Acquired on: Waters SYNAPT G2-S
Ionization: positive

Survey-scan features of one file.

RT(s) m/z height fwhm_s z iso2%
207 208.170 4.9e2 26 - -
208 285.144 1.5e3 13 1 -
208 686.200 1.3e3 54 - -
208 229.155 1.3e3 31 - -
208 154.122 1.1e3 15 - -
208 319.136 9.8e2 9 - -
208 258.116 7.8e2 6 - -
208 250.144 7.0e2 12 - -
208 238.153 6.2e2 15 - -
208 252.136 6.1e2 16 - -
208 304.166 6.1e2 12 - -
208 210.103 6.0e2 4 - -
208 130.123 5.4e2 12 - -
208 244.119 5.0e2 14 - -
208 268.165 4.8e2 19 - -
209 759.222 2.1e3 18 - -
209 107.049 2.0e3 15 - -
209 267.101 1.3e3 8 - -
209 166.086 1.1e3 24 - -
209 154.086 9.0e2 35 - -
209 296.196 7.6e2 7 - -
209 255.101 7.5e2 7 - -
209 297.087 6.9e2 20 - -
209 167.082 6.6e2 23 - -
209 265.115 5.7e2 18 - -
209 189.053 5.5e2 11 - -
209 227.140 5.3e2 13 - -
209 326.145 4.9e2 12 - -
210 419.133 2.6e3 7 1 -
210 758.220 2.5e3 16 - -
210 684.201 2.3e3 43 - -
210 441.115 2.0e3 8 1 -
210 309.110 1.6e3 8 1 -
210 133.065 1.5e3 8 - -
210 284.331 1.0e3 30 1 -
210 339.122 8.1e2 9 - -
210 191.142 7.6e2 12 - -
210 154.072 7.5e2 22 - -
210 220.062 7.3e2 13 - -
210 285.115 6.4e2 12 - -
210 313.120 6.2e2 6 - -
210 283.166 5.9e2 20 - -
212 449.107 2.3e3 7 1 -
212 182.067 2.1e3 19 - -
212 194.103 1.9e3 15 - -
212 310.212 1.4e3 9 - -
212 365.101 1.1e3 8 - -
212 259.075 9.1e2 19 - -
212 296.160 7.1e2 15 - -
212 282.146 5.5e2 16 - -
213 225.124 8.9e2 13 - -
213 281.148 6.5e2 22 - -
213 302.196 6.1e2 25 - -
213 494.283 5.6e2 17 - -
213 223.169 5.0e2 8 - -
214 147.044 2.6e3 10 1 -
214 165.066 1.4e3 14 - -
214 269.151 8.7e2 12 - -
214 216.123 8.2e2 11 - -
214 119.049 7.8e2 7 - -
214 205.082 6.2e2 6 - -
214 259.165 5.1e2 19 - -
214 305.159 4.9e2 21 - -
215 503.117 1.1e3 24 - -
215 199.063 6.9e2 21 - -
216 486.502 1.4e3 35 - -
216 269.149 1.4e3 17 - -
216 319.176 7.6e2 7 - -
216 438.238 6.9e2 8 - -
216 121.065 6.0e2 37 - -
216 325.139 5.0e2 18 - -
217 493.279 1.4e3 18 - -
217 334.338 1.2e3 28 - -
217 459.474 8.1e2 38 - -
217 213.087 7.5e2 21 - -
217 761.219 6.6e2 13 - -
217 244.100 4.8e2 9 - -
218 266.149 1.2e3 20 - -
218 273.048 6.6e2 18 - -
219 112.112 1.1e3 28 - -
219 190.050 9.1e2 8 - -
219 485.047 6.3e2 6 - -
219 158.393 4.8e2 17 - -
220 142.086 4.9e2 23 - -
220 158.420 4.8e2 9 - -
221 165.102 2.3e3 13 1 -
221 223.133 4.9e2 7 - -
222 285.123 1.2e3 13 1 -
222 302.150 6.9e2 11 - -
222 154.123 6.3e2 8 - -
222 275.090 5.6e2 10 - -
222 158.169 5.4e2 10 3 -
222 111.063 5.1e2 19 - -
222 268.115 4.8e2 5 - -
223 151.039 1.4e3 9 - -
223 267.058 1.2e3 15 1 -
223 179.046 6.5e2 13 - -
224 140.107 1.3e3 25 - -
224 197.117 8.3e2 14 - -
224 322.939 8.2e2 7 - -
224 306.964 6.6e2 34 - -
224 160.096 5.3e2 16 - -
225 256.104 2.2e3 16 1 -
225 209.056 1.9e3 16 1 -
225 162.055 1.6e3 8 1 -
225 455.167 1.5e3 6 1 -
225 343.149 6.0e2 10 - -
226 158.081 1.6e3 11 - -
226 285.144 1.4e3 8 - -
226 439.193 1.3e3 6 - -
226 138.102 1.0e3 10 - -
226 434.237 8.2e2 6 - -
226 217.097 8.2e2 10 - -
226 175.148 6.8e2 13 - -
226 125.035 6.2e2 15 - -
228 379.136 1.2e3 10 - -
228 335.110 1.0e3 8 1 -
228 287.091 5.5e2 9 - -
229 191.046 1.3e3 13 - -
229 155.045 8.3e2 15 - -
229 423.161 7.9e2 11 - -
229 363.162 6.2e2 14 - -
229 832.246 5.3e2 7 - -
229 154.061 5.2e2 11 - -
229 259.095 4.8e2 8 - -
230 433.112 2.3e3 8 1 -
230 177.164 2.1e3 6 - -
230 167.070 7.4e2 16 - -
230 283.060 6.2e2 6 - -
230 121.101 5.2e2 12 - -
231 471.068 5.2e2 7 - -
232 178.050 1.6e3 9 - -
232 201.066 1.3e3 10 - -
232 507.112 9.8e2 6 - -
232 103.055 8.7e2 8 - -
232 411.199 7.7e2 6 - -
232 114.092 6.0e2 11 - -
232 427.171 5.9e2 6 - -
232 415.099 4.8e2 10 - -
233 188.034 2.6e3 8 1 -
233 160.039 2.2e3 10 1 -
233 399.127 7.6e2 11 1 -
233 147.044 6.4e2 8 - -
233 244.079 6.4e2 20 - -
233 144.432 5.8e2 22 - -
233 179.070 5.1e2 9 - -
234 137.060 9.6e2 14 - -
234 132.045 8.3e2 11 - -
235 118.065 1.2e3 26 - -
235 323.195 1.1e3 8 1 -
235 463.994 7.8e2 9 1 -
235 144.239 5.4e2 5 - -
236 130.065 2.4e3 6 - -
236 263.103 2.2e3 6 1 -
236 203.082 2.2e3 6 1 -
236 146.060 1.8e3 8 1 -
236 175.087 1.6e3 7 1 -
236 144.415 6.3e2 13 - -
237 188.071 2.6e3 9 1 -
237 245.092 2.1e3 8 1 -
237 221.092 1.7e3 7 1 -
237 158.060 1.3e3 6 - -
237 445.076 8.5e2 6 - -
237 179.118 7.0e2 14 - -
237 286.083 6.5e2 13 - -
237 269.044 4.8e2 5 - -
238 144.410 9.1e2 7 - -
238 294.058 5.8e2 7 - -
238 144.379 5.4e2 12 - -
238 244.098 5.3e2 7 - -
239 382.150 1.9e3 7 1 -
239 102.055 1.4e3 21 - -
239 242.070 9.0e2 18 1 -
239 206.118 5.8e2 7 - -
239 144.277 4.9e2 8 - -
240 309.179 2.2e3 12 1 -
240 297.144 6.6e2 17 - -
240 144.363 5.6e2 23 - -
241 332.134 9.6e2 7 - -
241 297.149 6.5e2 12 - -
241 144.331 5.5e2 13 - -
241 144.133 5.1e2 11 - -
242 156.043 1.1e3 9 - -
242 144.369 7.3e2 18 - -
242 186.076 6.3e2 19 - -
244 283.163 1.5e3 9 - -
244 267.137 1.3e3 9 - -
244 134.060 1.1e3 11 - -
244 154.086 8.7e2 11 - -
244 144.391 7.5e2 12 - -
244 144.267 5.9e2 12 - -
244 144.045 5.8e2 12 - -
244 469.054 5.6e2 7 - -
244 309.087 5.2e2 5 - -
244 215.048 5.1e2 9 - -
244 216.053 4.9e2 8 - -
245 152.057 1.9e3 10 - -
245 238.094 1.2e3 12 - -
245 199.075 8.8e2 8 - -
245 144.404 8.7e2 19 - -
